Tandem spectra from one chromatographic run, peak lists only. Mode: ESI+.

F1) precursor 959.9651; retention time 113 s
261.1136 542
414.8787 733
553.7623 584
624.2460 542
668.7659 542
678.0578 701
825.9867 542
837.0458 510
927.9786 542
957.9944 999

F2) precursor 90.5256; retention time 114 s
78.0014 79
79.0182 360
79.0356 130
88.0231 999
88.0719 71

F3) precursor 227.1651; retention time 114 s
105.0363 584
109.1119 630
111.0791 530
149.0602 999
150.0627 661
174.1351 453
181.9983 484
199.0225 430
209.1613 745
211.0928 753

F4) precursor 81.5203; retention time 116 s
79.0175 999
79.5171 434

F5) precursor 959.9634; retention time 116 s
449.9470 460
498.5092 414
602.9172 398
604.4315 406
638.5837 500
686.2465 437
694.4951 554
940.9603 398
957.9904 671
959.9570 999

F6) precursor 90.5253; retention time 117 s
79.0181 489
79.0656 69
85.5176 203
88.0223 999
88.5221 203
90.5247 316

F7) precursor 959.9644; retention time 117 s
272.9386 552
331.9991 677
360.0452 458
397.3862 448
430.0799 510
789.9722 448
907.8956 468
941.0383 645
957.9824 864
959.9678 999

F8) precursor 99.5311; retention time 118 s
79.0169 761
88.0209 999
90.5237 643
92.1559 554
97.5226 524
99.5316 692

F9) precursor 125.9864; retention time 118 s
84.9582 999
102.0224 435
102.9866 535
112.0304 592
116.9670 400
125.9868 507

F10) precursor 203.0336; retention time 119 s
101.0635 517
105.0345 383
111.8537 482
130.0824 397
143.9986 999
169.0902 439
180.9725 453
185.9245 383
189.1317 453
198.8899 496

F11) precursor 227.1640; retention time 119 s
97.9904 312
105.0325 277
145.9542 333
149.0604 999
156.9731 256
184.9727 292
196.0653 389
198.9516 266
199.0498 292
211.1003 518

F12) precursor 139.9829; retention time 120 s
80.9472 468
82.0258 776
97.9668 446
98.9564 744
113.0893 489
119.0196 680
119.0847 510
121.0257 574
125.0926 595
139.9827 999

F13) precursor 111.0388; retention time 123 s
79.0197 705
87.0060 616
88.0216 820
97.0303 606
99.0106 999
100.0122 642
109.0185 616
111.0352 187

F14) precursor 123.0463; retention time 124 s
88.0217 835
91.0257 895
95.0469 850
97.0265 969
100.0201 477
105.9351 999
117.8404 924

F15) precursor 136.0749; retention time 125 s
93.0053 48
94.0667 394
125.0392 624
131.9485 442
134.0096 86
136.0727 999

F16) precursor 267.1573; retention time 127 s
84.9597 461
162.9373 415
186.1089 392
195.0755 500
209.1276 476
223.1340 392
225.0477 377
239.1181 377
250.1034 430
267.1569 999

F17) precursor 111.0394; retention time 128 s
82.0222 479
87.0040 803
88.0261 364
97.0284 999
99.9744 142
100.0241 290

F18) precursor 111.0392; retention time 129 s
79.0194 318
79.0321 396
87.0035 999
88.0217 709
96.0107 329
97.0282 742
97.0480 223
97.9885 268
99.0106 614
100.0323 301

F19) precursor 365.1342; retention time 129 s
171.1622 122
225.0776 145
246.8753 130
263.1866 130
282.0862 187
289.0982 130
319.0113 160
325.2093 125
334.2490 150
365.1323 999

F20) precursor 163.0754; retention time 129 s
100.9888 401
105.0325 234
106.0374 154
113.9578 259
118.9415 296
125.9916 376
139.9840 999
140.9797 278
143.9984 290
163.0736 771

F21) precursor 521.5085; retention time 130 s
279.0757 487
386.4564 503
422.9193 447
447.2057 414
449.8584 528
472.1701 503
476.4394 406
498.4907 999
507.4850 487
508.5605 414

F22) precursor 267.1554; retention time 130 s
85.1016 627
99.1135 365
149.0886 408
166.9435 365
187.0186 445
200.0581 372
207.2102 365
227.0026 379
234.9948 394
267.1571 999

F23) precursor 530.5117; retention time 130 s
303.2974 999
319.2350 571
339.9398 670
408.0389 604
418.0718 604
433.9355 604
469.3102 571
470.2841 593
481.4082 692
491.0134 626

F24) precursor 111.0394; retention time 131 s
87.0033 476
88.0228 999
88.0402 135
97.0304 507
99.0104 491

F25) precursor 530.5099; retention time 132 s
257.0717 967
337.1035 745
415.9890 999
429.8450 824
436.9267 761
499.4995 824
500.0062 872
519.0031 888
519.2557 888
523.9508 951

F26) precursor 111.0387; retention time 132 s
79.0171 530
87.0060 426
88.0221 999
97.0245 912
99.0126 591
100.1016 321
102.1068 269
106.0336 530

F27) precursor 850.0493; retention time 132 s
451.9397 336
462.0081 281
658.1855 346
664.9715 296
675.9751 512
697.0385 311
717.5058 351
767.5965 316
808.0064 934
850.0406 999

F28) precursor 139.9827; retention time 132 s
82.0258 333
95.0837 307
97.0558 320
98.9769 346
116.9679 327
121.9664 333
126.0416 391
126.9630 429
130.9796 397
139.9819 999

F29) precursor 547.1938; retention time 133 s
172.0947 495
197.1525 877
254.0776 439
317.9468 455
323.0044 471
337.1008 999
498.4869 512
519.0111 430
527.0065 487
530.0439 479

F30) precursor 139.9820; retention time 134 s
95.0844 999
97.0637 547
109.9901 481
116.9678 914
117.9678 641
120.9732 452
121.0257 622
121.9746 565
124.0806 377
139.9859 980

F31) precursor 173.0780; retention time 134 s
95.0876 218
129.0369 306
131.0001 271
132.0018 373
150.0174 759
151.0008 266
155.0287 266
155.1105 226
164.9637 218
173.0787 999

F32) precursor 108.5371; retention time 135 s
77.9997 438
79.0197 466
80.0695 523
81.9970 542
86.0075 162
87.0023 219
96.0166 571
97.0245 999
97.0367 666
106.0358 657

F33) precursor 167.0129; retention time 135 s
84.9584 999
90.0929 338
121.9769 354
125.9849 838
126.9921 392
135.0404 344
143.9985 451
145.0159 505
148.0539 365
149.9663 338

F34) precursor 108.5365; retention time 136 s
79.0162 898
80.9400 622
87.0048 753
88.0216 739
97.0272 796
106.0333 999

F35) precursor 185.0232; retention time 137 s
84.9594 543
100.9868 572
101.9471 524
131.0024 650
143.0671 611
143.9958 679
146.0455 630
158.0111 485
161.9693 572
162.0073 999

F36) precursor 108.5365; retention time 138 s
86.0240 591
94.8822 54
96.0127 924
97.0258 999
105.0223 719
106.0374 784

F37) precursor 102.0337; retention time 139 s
78.9897 173
79.0171 999
82.0250 145
84.9578 151
88.0222 798
91.0280 460
97.0287 593
100.0302 251

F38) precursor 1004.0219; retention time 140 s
229.9146 350
257.0909 316
391.0429 293
463.0388 310
500.8115 282
614.8042 327
671.9730 429
922.1193 288
943.9949 999
945.0049 288

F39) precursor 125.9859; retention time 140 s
81.0313 428
83.0119 403
84.9607 999
94.0147 74
98.9533 242
114.0237 397
120.9820 273
124.0209 273
125.9863 385

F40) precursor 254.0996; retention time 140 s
97.9924 369
133.0814 243
138.1050 342
147.0805 274
172.0961 639
196.1043 266
212.0520 297
239.1481 396
239.1735 270
254.1030 999

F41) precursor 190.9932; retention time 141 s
82.9612 292
87.0450 439
97.9885 235
130.0894 439
137.1068 252
139.9817 317
149.9633 557
167.9772 999
168.9749 272
185.9814 268

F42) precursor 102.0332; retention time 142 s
78.9808 57
79.0176 455
79.0868 58
88.0232 999
89.0279 63
91.0272 67
97.0108 43
97.0269 272
100.0284 80

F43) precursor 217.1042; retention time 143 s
115.0386 70
115.9745 69
125.9993 69
162.0098 77
177.9814 82
183.1320 80
187.0567 110
192.9964 67
195.0839 85
217.1044 999

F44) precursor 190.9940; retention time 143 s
87.0436 512
108.9355 393
130.0836 637
136.9416 375
144.9639 375
149.9602 743
150.9662 393
167.9763 999
168.9765 500
172.0686 368

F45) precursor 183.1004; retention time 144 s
97.9680 999
101.9501 414
116.0023 480
141.9580 624
142.9744 427
155.1097 486
159.9703 670
172.0739 401
180.0163 592
183.0997 966

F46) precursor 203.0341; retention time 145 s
101.0600 350
130.0852 406
143.9977 999
162.0030 319
170.0975 425
171.9669 350
175.0678 287
183.0728 381
189.1263 406
193.0924 425

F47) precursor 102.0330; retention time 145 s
79.0020 184
79.0181 719
82.0204 75
84.9579 318
85.0348 75
88.0224 999
88.8611 125
91.0010 136
97.0275 279
100.0301 141

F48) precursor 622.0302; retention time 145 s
172.0921 217
329.9484 252
410.7343 196
440.6542 196
447.0755 214
461.4400 200
489.9832 228
552.4438 224
578.5018 196
622.0289 999

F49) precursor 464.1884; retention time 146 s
149.0571 338
173.0987 400
179.0359 338
212.9273 448
226.9277 358
231.1008 386
235.0894 413
254.1013 999
378.8919 379
427.2481 407

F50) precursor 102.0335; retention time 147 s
79.0173 999
84.9563 285
88.0236 615
89.0242 330
91.0265 490
95.0741 75
96.8718 55
97.0265 60
100.0142 150

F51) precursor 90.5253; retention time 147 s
77.0108 76
77.9979 112
79.0185 372
87.0042 122
88.0230 999
88.0440 48

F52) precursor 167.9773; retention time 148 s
84.9593 999
125.9885 621
127.9461 366
128.9398 320
133.1044 325
144.0001 500
145.0597 378
162.0117 325
165.0736 407
167.9783 981

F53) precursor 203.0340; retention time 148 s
84.9607 767
87.0431 485
114.9725 485
130.0643 464
143.9958 999
151.1006 415
158.9622 478
162.0066 697
162.1187 464
180.0243 422

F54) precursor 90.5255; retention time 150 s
79.0162 639
87.9246 140
88.0220 999
88.0719 47

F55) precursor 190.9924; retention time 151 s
130.0870 345
149.9473 268
149.9660 322
166.9834 198
167.0309 188
167.0668 258
167.9782 999
168.9845 215
170.0793 201
172.0764 228

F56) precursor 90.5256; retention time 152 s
79.0153 999
81.5263 550
81.8189 145
88.0235 977
88.5222 398

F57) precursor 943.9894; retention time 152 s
254.0904 246
288.8922 260
372.9287 337
509.0810 355
536.9370 290
578.9658 251
681.8581 281
704.4492 246
941.5341 272
943.9896 999

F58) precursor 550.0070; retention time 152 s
189.9365 355
292.1692 392
337.1035 999
338.1107 705
428.9553 392
472.9828 362
519.0087 398
520.5162 368
527.9879 398
533.0190 386

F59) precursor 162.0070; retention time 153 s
84.9602 573
119.9847 396
121.9692 542
125.9814 384
127.0773 420
131.9736 384
139.9811 999
142.0890 463
160.0746 481
162.0052 707

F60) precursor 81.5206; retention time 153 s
79.0165 999

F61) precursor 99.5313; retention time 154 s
79.0197 805
88.0253 833
96.0946 69
97.0283 999

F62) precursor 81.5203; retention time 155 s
79.0154 999

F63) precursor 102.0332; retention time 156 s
79.0182 728
80.0339 223
82.0222 157
84.9615 135
88.0237 999
88.1186 194
96.9874 135
97.0277 276
97.0912 61
97.1068 61

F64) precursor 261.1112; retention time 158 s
116.0623 164
143.9970 185
155.0090 176
158.9948 164
180.0242 182
193.0122 230
203.0341 170
204.9327 182
209.0546 209
261.1130 999

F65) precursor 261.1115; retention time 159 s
95.0876 435
129.0504 435
183.0378 413
203.0391 421
213.9671 421
221.0443 999
222.1106 451
242.1096 443
245.1788 473
249.0951 481

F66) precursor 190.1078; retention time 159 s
98.9572 323
130.0862 458
149.9665 288
163.0285 262
165.9852 314
166.0047 266
167.9771 999
168.9734 476
172.0269 270
190.1043 537

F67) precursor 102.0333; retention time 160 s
79.0168 240
88.0227 999
89.0036 48
90.0741 45
91.0242 99
91.9804 50
97.0294 262
98.0219 76
100.0381 128

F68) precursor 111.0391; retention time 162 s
79.0180 378
87.0019 559
88.0226 433
90.0099 645
96.0108 448
96.9423 511
97.0108 370
97.0294 999
100.0222 511
108.0368 511

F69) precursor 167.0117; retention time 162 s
84.9564 444
99.0838 389
100.9909 389
102.9685 432
125.9882 999
126.0391 450
145.0150 518
148.0563 481
149.0887 574
150.0150 376

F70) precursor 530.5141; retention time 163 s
212.0636 799
375.8755 985
386.4721 885
393.9971 871
449.1841 956
454.9450 799
517.4905 828
519.0053 799
520.5161 799
528.3153 999

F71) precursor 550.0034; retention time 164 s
233.9263 508
301.1235 491
337.1043 907
338.1022 549
342.9266 549
460.7484 500
526.4890 566
526.9988 999
530.2959 558
538.4952 508

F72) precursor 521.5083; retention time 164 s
161.0042 410
223.9604 479
389.1149 438
395.4808 479
395.9846 445
489.8423 486
498.4920 999
498.9871 438
499.0704 513
507.4956 773

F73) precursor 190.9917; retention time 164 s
105.0339 264
108.9417 398
130.0858 637
149.9626 593
150.9540 256
167.9795 999
174.0827 248
174.1220 264
176.9008 260
190.9917 256

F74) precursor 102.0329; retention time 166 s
79.0184 732
88.0233 999
91.0030 166
92.0110 131
92.0339 104
97.0275 387
100.0321 228

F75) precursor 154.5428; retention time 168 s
96.0381 435
98.0948 366
105.0326 999
112.9901 574
113.0598 594
113.9643 465
126.9922 346
131.0275 485
137.0999 356
145.0155 435

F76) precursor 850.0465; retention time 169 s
297.9304 194
328.9742 242
350.9925 210
461.8588 197
472.9310 194
635.9642 200
675.9857 210
691.4756 200
800.6259 191
807.9988 999

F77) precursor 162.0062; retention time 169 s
84.9615 342
97.9885 999
121.0673 471
127.0773 699
139.9844 720
140.9892 464
143.0790 350
143.9953 321
144.0224 450
145.0573 321

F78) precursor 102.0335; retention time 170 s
79.0170 696
79.0987 60
84.9572 63
88.0231 999
91.0238 76
92.0453 65
95.0256 78
97.0277 142
100.0322 82
102.0365 56

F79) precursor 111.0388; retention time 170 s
87.0098 537
88.0255 999
97.0050 512
97.0281 999
99.0122 726
99.9625 405
100.0659 116
100.8910 99

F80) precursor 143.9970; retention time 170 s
84.9581 999
104.0086 373
112.0136 353
116.0024 400
119.9542 380
121.9637 440
122.0200 766
125.0969 513
127.0773 420
143.9983 826

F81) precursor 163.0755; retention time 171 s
84.0859 432
84.9615 783
121.0279 684
139.9848 999
142.0606 459
143.9886 468
145.0142 477
149.0668 630
151.0590 504
163.0731 972

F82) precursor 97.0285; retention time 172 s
87.0042 999
97.0245 979

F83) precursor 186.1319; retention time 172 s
90.9764 310
113.9664 344
127.0921 299
143.0386 339
143.9962 999
160.0470 310
161.9744 350
163.1141 485
164.1196 265
173.9882 265

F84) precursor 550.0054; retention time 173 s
115.9563 397
315.2831 468
331.2100 435
337.1068 480
338.1059 512
498.5005 487
520.0173 461
520.5026 410
526.9879 999
529.0010 506

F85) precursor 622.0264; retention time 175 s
208.9627 733
341.1472 655
431.0210 799
436.9853 699
485.1237 733
525.4131 677
532.6475 655
561.1136 688
577.1305 688
622.0287 999

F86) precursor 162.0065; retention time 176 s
87.0432 472
98.9759 519
121.0389 565
125.9882 480
137.0557 503
139.9833 999
149.0087 511
150.0638 496
154.0107 457
160.0741 534

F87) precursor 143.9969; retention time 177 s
84.9599 991
101.0329 523
101.0748 679
104.0070 468
107.0472 492
122.0186 843
125.1038 429
127.0729 500
141.9848 460
144.0002 999

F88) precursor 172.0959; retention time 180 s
87.0580 454
112.0789 424
114.0917 939
131.9759 825
133.1067 605
136.8625 492
137.0254 424
144.0009 999
153.9464 484
172.0945 885

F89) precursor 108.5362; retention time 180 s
79.0162 476
79.0374 396
86.0038 143
91.0542 516
97.9885 436
98.9849 396
106.0354 999

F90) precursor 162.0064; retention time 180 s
88.0794 387
109.1037 435
116.9616 469
121.9725 387
126.0417 469
128.0519 401
139.9806 999
140.0582 415
143.9954 679
162.0073 387

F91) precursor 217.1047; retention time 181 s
105.0489 92
116.9852 86
173.1126 98
174.0749 88
186.1199 103
193.0000 151
195.0145 82
195.0479 101
206.0615 89
217.1039 999

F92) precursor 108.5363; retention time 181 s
87.0024 576
88.1074 180
88.1242 135
97.0275 999

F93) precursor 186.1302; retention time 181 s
84.9615 913
101.0588 999
105.0350 730
127.0908 924
127.9754 623
145.1091 601
162.9095 698
163.0237 666
181.1242 902
186.1311 580

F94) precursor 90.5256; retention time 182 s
79.0180 800
82.0150 119
88.0223 999

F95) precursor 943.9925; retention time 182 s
139.0131 189
247.7196 167
371.1264 256
375.8139 171
591.0116 178
597.8804 167
693.5789 208
833.5009 193
916.9708 256
943.9892 999

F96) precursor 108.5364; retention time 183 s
77.9962 706
79.0197 999
79.0321 373
87.0061 693
88.0235 653
97.0246 679
98.0131 972

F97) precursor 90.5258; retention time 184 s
79.0171 528
79.0303 85
82.0042 190
88.0224 999

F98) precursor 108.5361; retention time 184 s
87.0246 883
88.9942 753
96.0108 941
97.0304 912
97.8980 420
98.0298 883
99.0027 753
106.0354 999

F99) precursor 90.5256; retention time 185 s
79.0162 722
86.0259 235
87.0042 337
88.0218 999

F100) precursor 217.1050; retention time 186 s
84.9606 195
130.9683 137
136.1123 168
151.9793 154
160.9979 260
177.9629 130
185.0933 205
194.9534 198
208.0096 161
217.1046 999

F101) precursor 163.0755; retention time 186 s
84.9579 452
116.9444 484
121.9725 683
126.0440 662
129.0189 515
139.9814 852
140.9868 526
143.0635 589
145.0119 473
151.0710 999

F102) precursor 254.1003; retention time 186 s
85.1045 220
111.1337 339
124.0032 220
141.0671 182
149.0086 282
172.0961 999
173.1114 382
211.9769 182
232.0630 205
254.1014 569

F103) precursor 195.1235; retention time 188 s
109.9568 917
134.0857 737
136.0740 671
142.0654 966
148.9358 950
152.0602 999
152.9638 671
158.0212 655
183.0245 950
195.1216 704

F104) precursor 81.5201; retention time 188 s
75.9883 79
79.0157 999

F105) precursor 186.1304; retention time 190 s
75.0294 683
113.9664 601
120.0479 999
143.9988 612
145.1101 632
146.0841 652
162.0090 785
163.1163 754
166.0919 999
168.9534 764

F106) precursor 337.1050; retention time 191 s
105.0346 129
203.0332 125
221.0661 154
229.2008 120
262.0914 127
267.0554 141
275.0782 141
276.9973 157
313.2074 129
337.1088 999

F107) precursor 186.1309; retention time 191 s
84.9561 500
85.0275 509
111.0814 636
143.9980 999
145.1054 490
148.0540 509
162.0085 999
163.1139 990
168.1042 536
175.0048 509

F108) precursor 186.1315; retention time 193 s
99.0641 500
123.0442 598
143.9947 891
144.9968 588
145.1021 999
149.9639 578
162.0131 646
163.0055 578
163.1117 735
181.1224 881

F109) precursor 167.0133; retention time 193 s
84.9595 362
93.0686 208
124.9926 260
125.9865 999
126.9509 216
129.1386 236
143.9956 362
149.9712 291
151.0921 330
165.0047 275

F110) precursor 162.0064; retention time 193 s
75.0277 449
80.9418 456
84.9586 507
105.0304 420
121.9703 427
131.0025 384
137.9900 449
138.9846 753
139.9813 999
146.0889 413

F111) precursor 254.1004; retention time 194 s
87.0457 379
99.1135 282
105.0326 282
131.0685 271
141.0057 400
163.9847 307
172.1001 999
188.0561 328
199.1032 271
254.0990 789

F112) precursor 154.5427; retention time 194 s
95.0586 828
105.0345 853
109.0975 512
109.9558 646
110.0674 512
113.9643 670
114.9726 621
131.9737 463
145.0191 390
151.0567 999

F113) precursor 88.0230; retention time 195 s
86.0038 999
88.0253 714

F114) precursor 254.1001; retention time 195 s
87.0431 278
106.0333 224
109.0974 297
117.9981 255
172.0971 652
194.0883 246
200.7646 219
213.0143 246
215.0621 265
254.1021 999

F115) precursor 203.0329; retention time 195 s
84.9542 350
95.0838 395
109.0185 350
116.0152 344
121.0104 356
122.0164 414
143.9980 999
179.0001 388
180.0163 407
187.0187 344

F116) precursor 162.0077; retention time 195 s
97.9885 592
105.0325 876
121.9769 666
122.0449 790
127.0930 629
137.0556 592
139.9821 999
143.9962 518
151.0737 728
162.0109 888

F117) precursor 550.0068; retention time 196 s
165.0250 685
288.9936 637
313.2107 627
336.1091 646
337.1026 999
519.0012 852
519.5138 705
526.9898 803
531.9409 783
544.2128 627

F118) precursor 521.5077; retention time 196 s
98.8662 559
178.1007 632
223.1043 733
443.4339 568
444.9508 550
455.3826 578
457.0770 697
498.4946 999
507.4988 880
509.9938 568

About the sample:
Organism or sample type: Homo sapiens
Acquired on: maXis (Bruker Daltonics maXis series)
Study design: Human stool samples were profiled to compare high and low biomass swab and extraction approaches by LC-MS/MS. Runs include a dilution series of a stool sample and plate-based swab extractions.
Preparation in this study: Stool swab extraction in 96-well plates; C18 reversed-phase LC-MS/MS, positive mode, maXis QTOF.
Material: human stool
Study: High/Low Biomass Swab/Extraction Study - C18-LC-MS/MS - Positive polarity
